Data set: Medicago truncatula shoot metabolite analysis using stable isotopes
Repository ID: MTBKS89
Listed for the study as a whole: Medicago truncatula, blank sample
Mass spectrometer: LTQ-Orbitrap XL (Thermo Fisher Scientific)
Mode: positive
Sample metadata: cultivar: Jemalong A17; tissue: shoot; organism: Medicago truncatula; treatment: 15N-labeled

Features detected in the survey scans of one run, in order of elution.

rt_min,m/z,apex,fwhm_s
28.19,584.747,1.9e5,9
28.19,515.195,1.4e5,9
28.19,1111.495,1.3e5,9
28.19,563.141,1.2e5,9
28.22,535.145,3.7e5,12
28.26,1007.448,3.9e5,12
28.26,528.266,2.6e5,9
28.26,1133.539,1.3e5,9
28.26,533.221,1.2e5,9
28.30,512.210,5.5e5,10
28.30,957.507,4.8e5,12
28.30,486.255,3.8e5,12
28.30,1263.603,2.0e5,12
28.30,109.496,1.7e5,10
28.30,1089.550,1.5e5,14
28.30,106.614,1.2e5,12
28.34,530.318,3.0e5,9
28.34,873.374,1.6e5,9
28.34,519.752,1.4e5,12
28.38,988.513,3.5e5,12
28.38,708.345,3.5e5,9
28.38,809.433,2.4e5,14
28.38,673.308,1.5e5,9
28.38,608.271,1.4e5,9
28.38,566.282,1.3e5,12
28.42,255.066,5.8e5,9
28.42,841.333,5.2e5,9
28.42,429.153,4.3e5,9
28.42,993.468,1.6e5,12
28.42,737.412,1.4e5,14
28.50,505.225,5.9e5,11
28.50,337.129,3.9e5,10
28.50,465.234,3.5e5,8
28.50,483.245,3.3e5,10
28.50,372.166,2.3e5,8
28.50,355.140,1.6e5,10
28.50,409.171,1.5e5,10
28.50,307.103,1.5e5,10
28.50,451.218,1.5e5,8
28.50,125.986,1.4e5,31
28.50,427.182,1.4e5,8
28.53,747.360,5.2e5,8
28.53,944.451,4.2e5,8
28.53,765.371,3.5e5,9
28.53,927.424,2.2e5,9
28.53,949.406,1.8e5,8
28.53,483.189,1.2e5,8
28.53,752.407,1.2e5,8
28.56,552.209,5.1e5,9
28.56,557.164,1.8e5,7
28.59,327.160,4.0e5,9
28.59,456.209,2.0e5,9
28.59,976.405,1.5e5,9
28.61,662.284,6.5e5,10
28.61,1089.473,6.4e5,9
28.61,203.057,4.4e5,16
28.61,1088.475,4.3e5,9
28.61,175.026,1.7e5,16
28.61,633.249,1.3e5,10
28.64,299.113,7.5e5,10
28.64,353.145,7.5e5,10
28.64,497.115,7.1e5,9
28.64,463.159,7.0e5,12
28.64,293.087,6.1e5,10
28.64,1273.594,5.8e5,7
28.64,275.077,5.5e5,9
28.64,479.104,5.4e5,9
28.64,143.034,5.3e5,10
28.64,617.194,5.3e5,9
28.64,655.246,4.8e5,9
28.64,195.102,4.5e5,10
28.64,407.192,4.0e5,10
28.64,105.018,3.9e5,10
28.64,311.098,3.1e5,9
28.64,793.336,3.1e5,7
28.64,219.050,3.0e5,10
28.64,290.088,3.0e5,10
28.64,501.232,2.8e5,12
28.64,281.103,2.8e5,10
28.64,484.240,2.6e5,10
28.64,229.035,2.5e5,10
28.64,1085.484,2.5e5,9
28.64,515.126,2.4e5,7
28.64,664.261,2.4e5,10
28.64,213.040,2.2e5,10
28.64,1290.620,2.1e5,7
28.64,583.188,2.0e5,9
28.64,416.145,2.0e5,12
28.64,759.330,1.9e5,9
28.64,461.094,1.9e5,9
28.64,145.050,1.8e5,12
28.64,319.103,1.8e5,10
28.64,110.557,1.8e5,10
28.64,359.096,1.7e5,10
28.64,691.267,1.7e5,9
28.64,153.091,1.7e5,10
28.64,876.358,1.7e5,7
28.64,599.183,1.6e5,7
28.64,831.388,1.6e5,9
28.64,375.166,1.6e5,10
28.64,161.045,1.4e5,10
28.64,500.235,1.4e5,12
28.64,1295.576,1.4e5,9
28.64,103.076,1.4e5,12
28.64,601.345,1.3e5,7
28.64,267.072,1.3e5,9
28.64,115.039,1.3e5,10
28.64,307.139,1.2e5,9
28.64,109.029,1.2e5,9
28.64,747.330,1.2e5,7
28.67,442.241,4.5e5,9
28.67,442.215,3.6e5,9
28.67,442.253,3.4e5,9
28.67,697.265,2.7e5,9
28.67,442.246,2.6e5,10
28.67,442.208,2.5e5,10
28.67,442.203,2.4e5,9
28.67,836.378,2.3e5,9
28.67,1292.568,2.3e5,7
28.67,893.362,2.1e5,12
28.67,447.171,1.4e5,12
28.67,693.279,1.4e5,9
28.67,447.209,1.2e5,9
28.67,595.370,1.2e5,12
28.70,232.078,7.6e5,16
28.70,195.546,6.4e5,16
28.70,533.130,3.6e5,9
28.70,887.345,3.0e5,14
28.70,696.269,1.7e5,9
28.70,406.057,1.3e5,16
28.73,463.150,5.0e5,18
28.76,765.371,3.8e5,9
28.76,957.508,3.0e5,9
28.76,1089.587,2.5e5,11
28.76,503.338,2.3e5,9
28.76,663.375,1.2e5,7
28.79,541.174,1.2e5,9
28.86,285.040,1.8e5,14
28.86,552.266,1.2e5,8
28.90,1059.503,2.8e5,10
28.90,633.293,1.5e5,8
28.90,637.280,1.3e5,10
28.93,451.218,2.6e5,10
28.93,514.287,2.1e5,10
28.93,221.175,1.7e5,10
28.93,395.156,1.6e5,8
28.93,254.091,1.6e5,10
28.93,466.189,1.5e5,8
28.93,379.161,1.3e5,10
28.93,910.451,1.2e5,8
28.96,351.129,6.5e5,10
28.96,425.203,5.6e5,10
28.96,871.380,4.7e5,8
28.96,444.176,4.1e5,8
28.96,215.561,3.5e5,10
28.96,470.260,2.9e5,10
28.96,1221.593,2.0e5,10
28.96,212.063,1.9e5,10
28.96,509.155,1.8e5,12
28.96,849.398,1.8e5,8
28.96,484.240,1.7e5,10
28.96,656.274,1.7e5,8
28.96,285.076,1.5e5,10
29.00,315.087,2.1e5,11
29.03,1089.550,3.1e5,17
29.07,595.370,6.3e5,11
29.07,616.319,1.8e5,7
29.07,317.102,1.4e5,11
29.07,481.229,1.2e5,11
29.11,1117.545,8.2e5,12
29.11,1059.539,2.1e5,9
29.11,578.250,1.6e5,9
29.11,838.408,1.5e5,12
29.11,487.343,1.4e5,12
29.11,958.503,1.3e5,12
29.11,1089.586,1.3e5,9
29.14,929.476,5.9e5,9
29.14,102.034,3.6e5,42
29.14,946.502,3.3e5,9
29.14,484.215,2.0e5,9
29.14,290.197,1.8e5,25
29.14,951.458,1.2e5,9
29.18,660.308,1.7e5,9
29.18,606.350,1.3e5,12
29.18,611.305,1.2e5,12
29.22,649.396,1.3e5,12
29.22,227.128,1.2e5,27
29.26,374.182,8.5e5,11
29.26,379.137,4.5e5,9
29.26,587.307,4.3e5,9
29.26,235.133,3.0e5,11
29.26,713.296,2.7e5,11
29.26,712.300,2.0e5,11
29.26,609.289,1.8e5,11
29.26,253.144,1.6e5,11
29.26,709.309,1.5e5,9
29.26,569.297,1.2e5,9
29.30,447.184,6.4e5,11
29.30,530.318,6.1e5,11
29.30,306.243,2.4e5,9
29.30,177.149,2.0e5,11
29.30,369.140,1.7e5,11
29.30,463.150,1.7e5,11
29.30,535.274,1.7e5,9
29.30,232.078,1.6e5,11
29.30,425.203,1.5e5,11
29.30,295.103,1.4e5,11
29.34,519.151,1.8e5,11
29.34,195.546,1.4e5,11
29.34,602.303,1.2e5,11
29.37,519.242,6.6e5,11
29.37,587.292,5.0e5,12
29.37,604.319,2.8e5,12
29.37,609.274,2.8e5,9
29.37,969.471,2.5e5,12
29.37,514.287,1.9e5,14
29.37,1045.524,1.5e5,9
29.37,497.260,1.5e5,31
29.41,749.376,3.5e5,9
29.41,587.322,3.3e5,12
29.41,593.354,3.2e5,14
29.41,569.312,2.0e5,9
29.41,731.365,1.5e5,12
29.41,713.354,1.4e5,12
29.41,1059.503,1.3e5,12
29.49,549.125,3.6e5,9
29.49,1075.534,2.7e5,12
29.53,667.254,3.1e5,10
29.53,666.258,2.3e5,10
29.53,663.267,1.6e5,10
29.53,556.297,1.4e5,12
29.53,741.330,1.3e5,10
29.57,483.244,7.6e5,12
29.57,500.271,3.7e5,12
29.57,505.226,2.6e5,12
29.61,616.310,2.5e5,10
29.61,1231.613,2.2e5,10
29.61,651.247,1.8e5,12
29.61,530.318,1.4e5,10
29.61,650.250,1.2e5,12
29.65,825.428,5.2e5,10
29.65,565.192,3.9e5,10
29.65,582.219,3.0e5,12
29.65,842.455,2.7e5,10
29.65,323.259,1.3e5,10
29.69,957.507,8.3e5,10
29.69,484.240,3.9e5,10
29.69,589.323,3.7e5,12
29.69,571.312,2.2e5,12
29.69,489.195,1.7e5,10
29.69,771.379,1.7e5,10
29.69,595.370,1.6e5,14
29.69,611.305,1.5e5,14
29.69,587.292,1.2e5,12
29.73,525.179,2.2e5,19
29.77,545.130,1.2e5,12
29.81,593.354,5.7e5,14
29.81,481.265,2.0e5,10
29.81,498.292,1.8e5,10
29.81,815.405,1.3e5,12
29.81,810.449,1.2e5,10
29.85,971.486,5.4e5,10
29.89,854.476,1.3e5,12
29.93,483.244,3.7e5,12
29.93,500.271,2.4e5,12
29.93,609.249,1.7e5,10
29.93,505.226,1.7e5,12
29.93,736.413,1.4e5,12
29.93,608.252,1.3e5,12
29.93,531.151,1.2e5,10
29.97,713.337,4.0e5,12
29.97,708.381,2.7e5,12
29.97,691.355,1.2e5,12
29.97,285.147,1.2e5,9
30.01,674.324,7.2e5,9
30.01,554.193,4.1e5,12
30.01,679.280,2.3e5,9
30.01,1062.550,2.0e5,12
30.01,481.156,1.7e5,9
30.01,657.298,1.5e5,9
30.01,552.199,1.5e5,12
30.01,553.196,1.2e5,12
30.01,639.287,1.2e5,9
30.04,757.363,6.5e5,11
30.04,752.408,4.8e5,11
30.04,780.439,1.6e5,9
30.04,589.757,1.4e5,14
30.04,735.381,1.4e5,9
30.08,981.505,5.4e5,11
30.08,519.752,4.7e5,11
30.08,499.238,1.8e5,11
30.08,1087.535,1.6e5,11
30.08,659.311,1.3e5,11
30.12,796.434,6.3e5,11
30.12,681.257,5.5e5,13
30.12,106.614,4.6e5,11
30.12,801.389,4.0e5,13
30.12,680.260,3.3e5,13
30.12,678.267,2.6e5,13
30.12,106.725,2.4e5,11
30.12,824.465,1.3e5,11
30.16,425.179,4.5e5,8
30.16,361.186,3.5e5,11
30.16,343.176,2.6e5,11
30.16,757.386,2.4e5,11
30.16,221.076,1.9e5,11
30.16,151.112,1.7e5,15
30.16,392.192,1.6e5,15
30.16,703.239,1.6e5,11
30.16,688.333,1.3e5,11
30.16,627.250,1.3e5,8
30.16,662.266,1.2e5,11
30.16,616.319,1.2e5,11
30.19,398.170,5.3e5,8
30.19,815.368,4.0e5,13
30.19,209.076,3.8e5,11
30.19,774.413,3.5e5,11
30.19,1085.555,2.6e5,13
30.19,231.050,2.6e5,11
30.19,779.368,2.5e5,8
30.19,840.460,2.4e5,15
30.19,218.081,2.3e5,11
30.19,810.413,2.1e5,15
30.19,417.144,1.5e5,13
30.19,929.476,1.4e5,8
30.22,456.245,6.4e5,11
30.22,461.200,2.3e5,11
30.22,946.393,2.2e5,13
30.22,557.151,1.2e5,11
30.26,859.395,7.0e5,16
30.26,651.247,3.0e5,11
30.26,650.250,2.1e5,11
30.26,758.381,2.1e5,9
30.26,648.256,1.8e5,11
30.26,741.355,1.7e5,9
30.26,882.471,1.6e5,16
30.26,884.487,1.5e5,15
30.30,854.439,6.5e5,18
30.30,674.324,3.2e5,11
30.30,589.323,1.3e5,11
30.34,928.513,1.4e5,13
30.37,209.154,3.6e5,11
30.37,191.143,3.6e5,11
30.37,211.170,3.5e5,11
30.37,193.159,2.3e5,11
30.37,133.101,2.1e5,11
30.41,528.230,2.2e5,11
30.45,898.466,7.0e5,16
30.45,434.203,6.1e5,9
30.45,903.421,5.6e5,18
30.45,439.158,3.5e5,9
30.45,399.166,2.5e5,9
30.45,926.497,1.5e5,16
30.49,947.447,2.8e5,14
30.49,531.114,1.7e5,9
30.49,501.270,1.5e5,11
30.53,425.179,6.7e5,11
30.53,942.492,4.0e5,14
30.53,221.075,2.9e5,11
30.60,957.507,2.0e5,11
30.72,681.257,6.0e5,12
30.75,680.260,4.1e5,12
30.75,396.223,3.7e5,9
30.75,678.267,2.8e5,12
30.75,401.179,1.7e5,9
30.75,679.262,1.7e5,12
30.75,249.061,1.4e5,14
30.83,930.507,2.6e5,9
30.83,591.338,2.1e5,12
30.87,694.293,1.9e5,9
30.91,697.301,1.4e5,10
30.95,677.279,7.8e5,10
30.95,676.282,5.9e5,10
30.95,561.125,4.3e5,10
31.03,209.154,2.8e5,13
31.03,191.143,1.9e5,11
31.03,285.147,1.9e5,11
31.03,284.150,1.5e5,11
31.03,946.393,1.3e5,11
31.10,363.165,4.9e5,10
31.10,345.155,3.2e5,10
31.10,217.073,3.0e5,10
31.10,491.181,2.9e5,10
31.10,327.144,2.7e5,10
31.10,922.487,2.6e5,8
31.10,210.047,2.4e5,10
31.10,249.061,2.3e5,13
31.10,246.094,1.9e5,12
31.10,472.207,1.8e5,8
31.10,321.118,1.6e5,10
31.10,498.292,1.5e5,10
31.10,231.050,1.2e5,13
31.10,303.108,1.2e5,10
31.13,813.464,5.4e5,10
31.13,115.112,1.8e5,10
31.13,359.171,1.4e5,15
31.16,528.302,7.5e5,8
31.16,533.258,2.7e5,8
31.16,493.265,1.4e5,8
31.20,673.308,2.0e5,11
